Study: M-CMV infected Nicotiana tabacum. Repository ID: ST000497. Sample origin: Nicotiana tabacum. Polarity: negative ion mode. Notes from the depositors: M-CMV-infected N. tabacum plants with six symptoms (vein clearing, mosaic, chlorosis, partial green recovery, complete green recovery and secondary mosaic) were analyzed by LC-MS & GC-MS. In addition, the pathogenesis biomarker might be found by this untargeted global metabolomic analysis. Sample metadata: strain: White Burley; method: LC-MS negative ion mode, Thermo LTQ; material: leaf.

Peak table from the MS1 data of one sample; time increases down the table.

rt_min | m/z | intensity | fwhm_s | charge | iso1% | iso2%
2.63 | 251.0 | 1.0e3 | 10 | - | - | -
2.63 | 299.2 | 9.9e2 | 9 | - | - | -
2.64 | 371.2 | 3.7e3 | 2 | - | - | -
2.64 | 342.3 | 2.2e3 | 3 | - | - | -
2.64 | 265.1 | 1.4e3 | 3 | - | - | -
2.64 | 351.3 | 1.4e3 | 3 | - | - | -
2.64 | 343.2 | 1.0e3 | 3 | - | - | -
2.64 | 518.3 | 7.4e2 | 3 | - | - | -
2.65 | 335.2 | 7.7e2 | 5 | - | - | -
2.66 | 191.0 | 4.1e3 | 3 | - | - | -
2.66 | 310.9 | 1.8e3 | 2 | - | - | -
2.66 | 375.2 | 1.1e3 | 5 | - | - | -
2.66 | 464.2 | 8.2e2 | 2 | - | - | -
2.66 | 301.1 | 8.1e2 | 19 | - | - | -
2.66 | 571.4 | 7.8e2 | 3 | - | - | -
2.67 | 235.1 | 3.9e3 | 2 | - | - | -
2.67 | 370.2 | 1.3e3 | 2 | - | - | -
2.67 | 641.4 | 9.7e2 | 2 | - | - | -
2.67 | 523.2 | 9.6e2 | 2 | - | - | -
2.67 | 357.0 | 7.3e2 | 3 | - | - | -
2.68 | 243.1 | 2.5e3 | 2 | - | - | -
2.68 | 225.1 | 1.9e3 | 3 | - | - | -
2.68 | 287.1 | 7.9e2 | 4 | - | - | -
2.68 | 365.1 | 3.2e3 | 2 | - | - | -
2.68 | 467.3 | 2.2e3 | 1 | - | - | -
2.68 | 334.9 | 9.1e2 | 4 | - | - | -
2.69 | 320.1 | 3.2e3 | 2 | - | - | -
2.69 | 178.3 | 2.4e3 | 8 | - | - | -
2.69 | 431.3 | 1.7e3 | 2 | - | - | -
2.70 | 407.2 | 1.6e3 | 2 | - | - | -
2.70 | 465.3 | 1.0e3 | 3 | - | - | -
2.70 | 417.3 | 1.0e3 | 3 | - | - | -
2.70 | 324.3 | 7.4e2 | 8 | - | - | -
2.71 | 433.3 | 1.0e3 | 3 | - | - | -
2.71 | 388.3 | 8.0e2 | 4 | - | - | -
2.72 | 305.0 | 4.0e3 | 3 | 1 | 18 | -
2.72 | 619.3 | 1.6e3 | 3 | 1 | 31 | -
2.72 | 449.2 | 1.1e3 | 9 | - | - | -
2.72 | 358.3 | 1.1e3 | 5 | - | - | -
2.72 | 271.2 | 3.0e3 | 2 | 1 | 28 | -
